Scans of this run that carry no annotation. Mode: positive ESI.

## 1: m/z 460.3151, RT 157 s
very strong (>60%)	460.3126
strong (25-60%)	415.2544
medium (5-25%)	442.2661; 416.2543; 443.2632; 133.0879
weak (<5%)	371.2285; 177.1133; 414.2671; 444.2804; 176.1257; 89.0563; 301.1448; 130.0891; 442.1628; 415.3316; 347.1316; 134.0959; 168.0140; 264.1667; 114.0948; 328.2114; 308.1964; 336.1867; 458.2770; 116.0729; 131.0673; 372.2387

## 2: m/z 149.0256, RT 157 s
very strong (>60%)	149.0238
strong (25-60%)	122.0249; 121.0319

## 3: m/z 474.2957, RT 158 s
very strong (>60%)	474.2915
strong (25-60%)	456.2840
medium (5-25%)	468.8512; 204.1252; 440.2641; 133.0879; 429.2233; 269.1491; 217.1104; 228.1018; 218.1477; 223.1241; 457.2867; 267.1301; 222.1357; 295.1709; 404.8479; 430.2317; 341.1193; 371.1541; 455.2270; 268.1140; 241.0038; 410.2708; 226.1500; 271.1220; 375.1849; 323.1719

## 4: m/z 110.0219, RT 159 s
very strong (>60%)	110.0204
strong (25-60%)	78.0027; 99.0179; 98.0136

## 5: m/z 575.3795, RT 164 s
very strong (>60%)	530.3231
strong (25-60%)	560.3294; 531.3231; 336.2049; 292.1807
medium (5-25%)	248.1488; 502.3218; 380.2381; 322.1847; 249.1499; 380.2142; 204.1246; 424.2503; 532.3428; 561.3251; 530.4194; 125.0809; 278.1632; 250.1549; 160.0942; 277.0725; 325.1712; 426.2777
weak (<5%)	253.1488; 528.3002; 503.0388; 268.9716; 503.3184

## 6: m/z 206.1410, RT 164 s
very strong (>60%)	206.1412
medium (5-25%)	188.1308; 95.0480; 145.9380; 102.0520
weak (<5%)	103.0557; 113.9219; 170.2072

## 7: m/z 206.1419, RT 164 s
very strong (>60%)	206.1385
medium (5-25%)	188.1271; 171.1239; 143.1252
weak (<5%)	170.1188; 145.9263; 134.9734

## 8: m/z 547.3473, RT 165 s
very strong (>60%)	530.3167
strong (25-60%)	292.1764; 394.2493
medium (5-25%)	306.1866; 204.1308; 531.3203; 504.3232; 395.2472; 317.1286; 184.1190; 495.2364; 380.2346; 336.2041; 545.3402; 133.0898; 400.7693; 426.2618; 177.1037; 216.1075; 502.3315; 283.1725; 500.3017; 174.1015; 483.3094; 527.3210; 173.0591; 115.9597; 336.1526

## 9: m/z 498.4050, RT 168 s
very strong (>60%)	453.3442
strong (25-60%)	454.3489
medium (5-25%)	435.3329; 209.1652; 322.2467
weak (<5%)	455.3522; 498.4015; 340.2566; 226.1916; 436.3315

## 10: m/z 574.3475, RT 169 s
very strong (>60%)	380.2281; 336.2000
strong (25-60%)	292.1735; 558.3080; 248.1506; 204.1240; 221.1588
medium (5-25%)	160.1020; 503.2965; 478.9828; 382.2504; 441.0060; 114.0535; 336.2481; 546.3490; 561.3191; 555.1752; 224.0356; 425.2623; 488.5502; 528.3654; 381.2299; 434.7325; 173.0837; 263.0601; 546.2665; 497.0063; 306.0683

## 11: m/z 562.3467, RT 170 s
very strong (>60%)	562.3432
medium (5-25%)	517.2955; 306.1523; 182.0861; 447.9491; 191.0963; 350.1513; 386.0465; 554.9329; 544.3267; 178.1140; 499.2723; 527.0616; 514.3223; 542.0900; 560.3602; 161.0950; 277.0724; 545.3256; 553.8932; 459.2592; 398.8194; 539.3539; 157.1775
weak (<5%)	104.0445; 543.3016; 354.7567; 504.2485

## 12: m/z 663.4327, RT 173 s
very strong (>60%)	618.3711; 622.0347
strong (25-60%)	380.2291; 336.1965; 424.2503
medium (5-25%)	619.4030; 648.3691; 204.1248; 133.0914; 248.1489; 293.1782; 322.1892; 249.1522; 371.2194; 540.0118; 512.3068; 513.3212; 308.2215; 381.2106; 600.3390; 173.1196; 614.2806; 590.3809; 92.0507; 424.2909; 599.1107; 316.2247; 338.2039

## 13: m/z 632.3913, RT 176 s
very strong (>60%)	394.2440; 350.2137; 438.2722
strong (25-60%)	351.2197; 306.1854; 262.1682; 482.2973
medium (5-25%)	395.2483; 133.0874; 131.0734; 264.1714; 375.2012; 629.3250; 396.2573; 218.1434; 320.1643; 610.3526; 630.8093; 204.1191; 481.2714; 526.3138; 81.0348; 219.1387; 263.1615; 336.2001; 580.8817; 193.1660; 396.1904

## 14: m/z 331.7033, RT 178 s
very strong (>60%)	292.1773
strong (25-60%)	248.1533; 142.0844; 223.0392; 147.0927; 248.1294; 322.2509
medium (5-25%)	295.1333; 89.0619; 267.1370; 244.0786; 297.1077; 304.0914; 186.1110; 114.0906; 116.0734; 230.1376; 177.1128; 317.7141

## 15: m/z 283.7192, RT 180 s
very strong (>60%)	114.0913; 283.7194
medium (5-25%)	226.1948; 227.1735; 274.7112; 209.1612; 114.9118; 96.0800; 183.2138; 185.1316; 179.1523; 113.1031; 228.1696; 85.0901; 132.1145; 241.0617; 115.0949; 267.1320; 177.0900; 186.0160; 229.1616; 257.2461
weak (<5%)	199.0519

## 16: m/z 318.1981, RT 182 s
very strong (>60%)	133.0848
strong (25-60%)	89.0630; 177.1129; 188.1291
medium (5-25%)	221.1420; 124.0860; 193.0504; 189.1331; 296.1791; 102.0666; 151.0989; 89.1008; 116.9426; 258.0718; 131.0701; 239.1493; 256.1110; 90.0676; 299.1104; 296.1053; 174.1162; 278.0230; 179.1240; 310.2014; 243.1811; 283.1684
weak (<5%)	299.1817; 155.1840

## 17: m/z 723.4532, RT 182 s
very strong (>60%)	706.4224; 468.2823; 424.2478
strong (25-60%)	336.1963; 707.4559; 394.2409; 396.2694; 380.2328; 512.3053
medium (5-25%)	600.3682; 371.1037; 557.3614; 307.2101; 229.1147; 572.3940; 544.7240; 397.1082; 292.1796; 712.3612; 198.0975; 704.4006; 202.1520; 513.3244; 306.2026; 707.4087; 591.6785; 438.2548; 420.9909

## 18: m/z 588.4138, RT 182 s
very strong (>60%)	588.4055
medium (5-25%)	229.1373; 568.1581; 202.1143; 572.3361; 310.1894; 585.2742; 586.7275; 183.1180; 213.0775; 284.8726; 348.1798; 290.1660; 501.3105; 259.8030; 197.1288; 586.3116; 481.7283; 491.3442; 545.2540; 136.0782; 545.3083; 533.0563; 474.9611; 378.2403; 552.2936; 558.0190; 385.2067

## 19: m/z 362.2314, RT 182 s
very strong (>60%)	103.0409; 206.0401; 269.0903; 336.1979; 190.8478; 325.1320; 239.1535; 360.2527; 204.1210; 271.1310; 354.2174; 332.1897; 139.0101; 307.1132
strong (25-60%)	230.1372; 292.1635; 337.2045; 353.7089; 133.0670; 185.0842; 307.0931; 360.2079; 177.1150; 192.0827
medium (5-25%)	133.0970; 178.7970; 271.8601; 328.0662

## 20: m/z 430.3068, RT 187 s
very strong (>60%)	413.2764; 414.2822
strong (25-60%)	430.3086; 164.0841; 133.0898; 191.1305; 193.0432
medium (5-25%)	228.1197; 394.2381; 420.2564; 253.1663; 281.9624; 300.1829; 371.2100; 428.2169; 188.1288; 147.0857; 267.1822; 134.0929; 328.1788; 168.9711; 331.1604; 103.0449; 364.0172; 263.1777; 219.1674; 383.2408; 393.2273

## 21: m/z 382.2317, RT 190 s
very strong (>60%)	133.0867; 373.2308; 188.0984; 188.9616
strong (25-60%)	345.1487; 177.1142; 330.1615; 375.2334; 298.6775; 210.1194; 91.0630; 329.8533; 115.0727; 350.7931; 362.7305; 311.2047; 144.0708; 155.0808; 221.1408; 220.0401; 359.1738; 90.0616; 348.1048; 133.8311; 380.1272
medium (5-25%)	279.1207; 293.8159; 147.0529

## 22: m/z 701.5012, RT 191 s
very strong (>60%)	611.3882; 285.1262; 181.0983; 316.9589; 235.0797; 615.1899; 641.2389; 270.9138; 157.1072; 400.2019; 497.3110; 179.1074; 583.1413; 329.0318; 542.3237; 568.0841; 550.3769; 668.9808
strong (25-60%)	549.3492; 619.3076; 569.2151; 620.2306; 351.2092; 549.0228; 669.3323; 363.1268; 644.9399; 401.1472

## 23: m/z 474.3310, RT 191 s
very strong (>60%)	474.3309; 457.2973
strong (25-60%)	133.0862; 472.3103; 228.1243
medium (5-25%)	249.1643; 253.2068; 147.1004; 177.1101; 246.1415; 297.1919; 471.9148; 263.1765; 103.0758; 449.2131; 440.7324; 204.0086; 269.1407; 307.2040; 235.1626; 448.7714; 226.0744; 401.2689; 134.0898; 232.0769; 267.0296; 306.9114; 400.2641

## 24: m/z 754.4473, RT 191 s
very strong (>60%)	754.4421
strong (25-60%)	133.0891
medium (5-25%)	103.0450; 575.1368; 124.0200; 259.1566; 594.2194; 490.0851; 121.0749; 615.1680; 429.2735; 279.1465; 147.0747; 399.1805; 338.2134; 739.2786; 592.7612; 208.8180; 452.2878; 292.1272; 341.2066; 498.0818; 485.1893; 751.3094; 177.1339; 177.1194; 738.4097; 546.2313

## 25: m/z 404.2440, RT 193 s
very strong (>60%)	395.2267
strong (25-60%)	133.0861; 177.1149; 134.0916; 89.0593; 395.7361; 309.1916; 396.2283
medium (5-25%)	351.7021; 217.1082; 233.1338; 198.0852; 144.0745; 179.1159; 307.1625; 221.1320; 232.1286; 272.7847; 319.8464; 155.0727; 212.1704; 320.1831; 287.1449; 389.2048; 335.8156; 90.0665; 304.1383; 363.0389

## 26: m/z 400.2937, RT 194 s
very strong (>60%)	383.2625; 133.0858
strong (25-60%)	89.0598; 384.2554; 103.0401; 191.1254
medium (5-25%)	199.1281; 189.0461; 155.0957; 400.2941; 101.0609; 327.2830; 176.1006; 103.0835; 175.1284; 205.1504; 367.3804; 104.0421; 235.1111; 392.7638; 177.1099; 189.0872; 337.0721; 307.2060; 279.1440; 223.1571; 221.1272; 367.1926

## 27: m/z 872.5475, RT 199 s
very strong (>60%)	872.5416
strong (25-60%)	228.1214
medium (5-25%)	133.0835; 836.6768; 856.5186; 221.1337; 703.1727; 855.5527; 658.2635; 89.0621; 798.2684; 273.1468; 177.1176; 265.1658; 364.7199; 135.1000; 185.1316; 730.3509; 857.5039; 341.9578; 409.2711; 804.0739; 666.9188; 312.9164; 796.4337; 801.1695; 525.2520; 309.1807

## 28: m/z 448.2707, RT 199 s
very strong (>60%)	133.0899; 177.1134; 89.0617; 439.2540
strong (25-60%)	221.1360; 437.2784; 188.1022; 193.0551; 439.7530
medium (5-25%)	435.2394; 117.0893; 437.7901; 254.1441; 440.2625; 232.1320; 428.3002; 309.1967; 320.7890; 199.1258; 371.2066; 326.9896; 310.2046; 397.2518; 274.1880; 298.1679; 90.0634; 199.0916; 440.7040

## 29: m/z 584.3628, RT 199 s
very strong (>60%)	567.3373; 195.1208; 578.8240; 575.8408
strong (25-60%)	269.1438; 573.8382; 568.3535; 221.1098; 567.8306; 526.3091; 406.2170; 375.2006; 89.0560; 147.0801; 138.0678; 577.8417; 395.2487; 582.1024; 550.2433; 177.1160; 291.1541; 578.2888; 327.2001; 523.3337; 372.2419; 388.2503; 348.1458; 547.2784

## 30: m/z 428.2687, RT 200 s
very strong (>60%)	89.0617; 193.0491
strong (25-60%)	221.1337; 103.0781; 387.1846; 254.8880; 254.1132; 209.0986; 191.1208; 219.1605; 383.1656; 296.9454; 193.1324; 206.1463; 295.1400; 311.1681; 87.0502; 154.1121; 161.1115; 339.2058; 131.0712; 219.1309; 237.0751; 372.0464; 153.0225; 133.0834; 333.0034
medium (5-25%)	213.0125

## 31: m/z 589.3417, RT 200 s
very strong (>60%)	133.0841; 244.0954; 155.0639; 393.2108; 545.3540; 578.3419; 250.1412
strong (25-60%)	177.1186; 195.1359; 285.0777; 347.0564; 404.7349; 259.7858; 283.1764; 129.0722; 567.8219; 231.0421; 578.8246; 228.1324; 243.1299; 587.3681; 237.0959; 253.2011; 331.1629; 382.7318; 547.2524; 375.2159; 459.7689

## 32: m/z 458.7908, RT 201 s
very strong (>60%)	133.0860; 177.1154; 89.0604
medium (5-25%)	199.1259; 441.2694; 265.1691; 450.7719; 243.1497; 87.0463; 327.2037; 309.1823; 222.1400; 450.2852; 155.0990; 221.1359; 451.2777; 80.0551; 456.2677; 219.1240; 442.2686; 428.7192; 117.0860; 146.0915; 233.1389; 130.0886; 448.2321; 405.9322; 90.0687

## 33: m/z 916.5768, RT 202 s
very strong (>60%)	916.5671
strong (25-60%)	133.0878; 177.1108
medium (5-25%)	888.6701; 251.1481; 900.2260; 229.9166; 913.4161; 515.0255; 168.1020; 789.9507; 171.1183; 439.2534; 636.0143; 129.0995; 317.2116; 132.1013; 879.2889; 565.9529; 646.0193; 413.9802; 367.1634; 622.1981; 821.8865; 914.5569; 878.1840; 649.9849; 89.0639

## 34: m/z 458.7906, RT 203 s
very strong (>60%)	441.2642; 221.1386; 133.0887
strong (25-60%)	177.1111; 457.2280; 243.1569; 297.1552; 397.2558; 253.1591; 103.0433; 175.0909; 365.8417; 451.7876; 183.0150; 104.0417; 455.8683; 199.1253
medium (5-25%)	225.9985; 131.0575; 388.2556; 265.1642; 398.2521; 178.1165; 188.1035; 134.0887; 426.2886; 219.1279; 312.2595

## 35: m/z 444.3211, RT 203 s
very strong (>60%)	427.2841
strong (25-60%)	143.1086; 177.1136; 428.2719; 124.0813; 402.2304; 355.1145; 233.1213; 237.0710; 103.0751; 437.2473; 199.1286; 161.0909; 133.0848; 103.0385
medium (5-25%)	193.0769; 301.1529; 131.0640; 193.0480; 410.3030; 178.0780; 284.0380; 382.1843; 391.1830; 409.3560; 301.0931; 373.9926; 192.1261

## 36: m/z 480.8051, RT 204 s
very strong (>60%)	133.0898; 177.1134; 89.0616
strong (25-60%)	221.1374; 243.1526; 472.2895
medium (5-25%)	472.7932; 353.2212; 90.0635; 309.1898; 135.0931; 265.1675; 283.1776; 299.0022; 327.2057; 251.1466; 232.1294; 395.1658; 479.2801; 371.2245; 134.0914; 437.2278; 276.1557; 236.1239; 393.2947; 124.0820; 274.1843; 222.1553

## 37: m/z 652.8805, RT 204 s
very strong (>60%)	133.0869; 650.8987; 437.2349; 650.3880; 644.3610; 642.8823
strong (25-60%)	641.8753; 221.1417; 89.0609; 633.8851; 177.1137; 642.3789; 287.1411; 338.2052; 589.3457; 349.1722; 305.1550; 393.2076; 651.0168; 644.8607; 134.0916; 633.3423; 636.3654; 465.1437; 175.1721
medium (5-25%)	424.2280; 174.1180; 414.2016

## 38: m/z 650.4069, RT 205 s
very strong (>60%)	641.8864; 642.3627
strong (25-60%)	111.0406; 269.1250; 644.8478; 642.8652; 644.3363; 482.2610; 220.0905; 239.1355; 634.3968; 633.3458; 256.1897; 393.2172; 569.3040; 644.3806; 290.1990; 199.1156; 287.1528; 639.8215; 165.0883; 269.1660; 125.0566; 130.0620; 610.8483; 226.1520; 283.1497; 452.1977

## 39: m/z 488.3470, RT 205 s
very strong (>60%)	488.3434; 471.3218; 133.0860; 472.3027
strong (25-60%)	177.1116; 103.0408; 89.0619; 483.2715; 413.2785; 161.1258; 441.1515; 173.0780
medium (5-25%)	232.1364; 268.1748; 216.1251; 400.2796; 293.2033; 472.1835; 147.0835; 261.1310; 480.8345; 395.2526; 146.0988; 279.1387; 480.8052; 259.1655; 237.1582; 481.3148

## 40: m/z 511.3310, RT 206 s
very strong (>60%)	133.0846; 177.1106
strong (25-60%)	89.0592; 502.8131; 505.2923; 503.3107; 505.7954
medium (5-25%)	221.1346; 265.1618; 511.3249; 117.0890; 494.8061; 243.1473; 494.3133; 298.1628; 144.0741; 503.8188; 353.2112; 309.1838; 146.0894; 254.1472; 195.1208; 90.0639; 295.6873; 410.1176; 166.0925; 495.2710; 190.1152

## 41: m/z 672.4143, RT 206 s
very strong (>60%)	133.0859; 666.3763; 672.4168; 664.3993
strong (25-60%)	663.9128; 664.9122; 437.2409; 655.9045; 666.8912; 115.0798
medium (5-25%)	481.2838; 307.1725; 309.2056; 507.1717; 655.4144; 175.0999; 111.0453; 157.0875; 179.1119; 324.0384; 525.3148; 393.2268; 456.7610; 349.1935; 387.9021; 503.3456; 611.8907; 327.1387

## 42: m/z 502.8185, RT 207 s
very strong (>60%)	133.0839; 177.1135
strong (25-60%)	89.0580; 485.2844
medium (5-25%)	117.0991; 90.0629; 221.1333; 494.2389; 199.1272; 243.1429; 177.0839; 368.6855; 287.1898; 307.2332; 495.9200; 176.0776; 252.1677; 309.1752; 487.2993; 461.1456; 247.9632; 89.0363; 307.1891; 333.0422; 472.7968; 135.0932; 337.1006; 485.2395

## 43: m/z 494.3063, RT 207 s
very strong (>60%)	133.0894; 177.1139
strong (25-60%)	221.1386; 89.0623; 89.0752; 131.0711
medium (5-25%)	475.2020; 155.1003; 124.0868; 461.5418; 327.2028; 193.0612; 337.0968; 284.1798; 472.2335; 231.0786; 318.1622; 90.0643; 113.0659; 283.1721; 476.2123; 178.1161; 333.0612; 103.0434; 317.0576; 134.0902; 306.1573; 408.2574

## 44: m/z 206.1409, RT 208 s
very strong (>60%)	188.1283
strong (25-60%)	95.0388; 124.0590; 102.0507; 159.0949

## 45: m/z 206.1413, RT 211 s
very strong (>60%)	206.1377
medium (5-25%)	188.1262; 170.1146; 189.1211

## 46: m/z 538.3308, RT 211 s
very strong (>60%)	177.1129; 133.0856
strong (25-60%)	221.1376; 538.3315; 265.1628; 193.0536; 89.0602; 520.2468; 519.2515; 228.1279; 199.1205; 155.1008
medium (5-25%)	326.1312; 131.0673; 243.1442; 223.1636; 107.0764; 134.0876; 178.1254; 103.0749; 87.0890; 103.0421; 502.2627; 431.1757; 358.0179; 309.1952; 325.1269; 95.0517

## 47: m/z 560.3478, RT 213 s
very strong (>60%)	133.0880; 177.1114
strong (25-60%)	89.0601
medium (5-25%)	221.1386; 199.1256; 265.1645; 243.1502; 441.2685; 175.0979; 133.0649; 124.0789; 146.0941; 371.2251; 283.1684; 362.2291; 134.0875; 309.1882; 353.2202; 115.0765; 178.1175; 250.1307; 302.9709; 240.1165; 327.1907; 538.3379; 191.0916; 516.3097; 558.2860

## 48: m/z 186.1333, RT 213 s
very strong (>60%)	163.1141; 186.1360
strong (25-60%)	139.1245; 145.1478; 145.9595; 99.0632; 145.1046; 121.1065
medium (5-25%)	145.9265; 163.1367; 181.1266; 167.1105

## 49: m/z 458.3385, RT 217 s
very strong (>60%)	147.1086; 441.3194; 103.0787
strong (25-60%)	441.2943; 232.1362; 415.1549; 283.1835; 240.1132; 177.1179; 189.0612; 442.3202; 441.7720; 191.1450; 287.1696; 421.1514; 456.2188; 173.0833; 132.0987; 307.1613; 342.1414; 130.0870; 161.0933; 120.0882; 293.1909
medium (5-25%)	195.0905; 341.2571; 148.1083; 234.0558

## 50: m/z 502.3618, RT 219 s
very strong (>60%)	133.0935; 485.3410
strong (25-60%)	199.1246; 103.0809; 89.0622; 296.1866; 147.1099; 249.1826
medium (5-25%)	146.0949; 221.1559; 178.1275; 134.1126; 277.2095; 102.0707; 383.2321; 201.1417; 500.3434; 297.1895; 185.1051; 192.1285; 277.0990; 339.2016; 303.1404; 427.2808; 221.1140; 321.2410; 455.3106; 499.3208

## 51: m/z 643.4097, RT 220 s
very strong (>60%)	635.3937; 89.0639; 643.4126; 117.0893; 564.3826
strong (25-60%)	133.0822; 637.8637; 265.1620; 529.3195; 537.8408; 641.3170; 641.3517; 91.0669; 118.0873; 640.2492; 585.2693; 103.0770; 318.0125; 555.7794; 601.4187; 177.1176; 221.1426; 342.7014; 279.1480; 510.1178; 206.8225; 254.1663; 229.0694

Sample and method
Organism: Homo sapiens
Acquired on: maXis
Preparation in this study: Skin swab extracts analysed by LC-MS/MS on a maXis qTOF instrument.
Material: skin swab extract
Data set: skin swabs
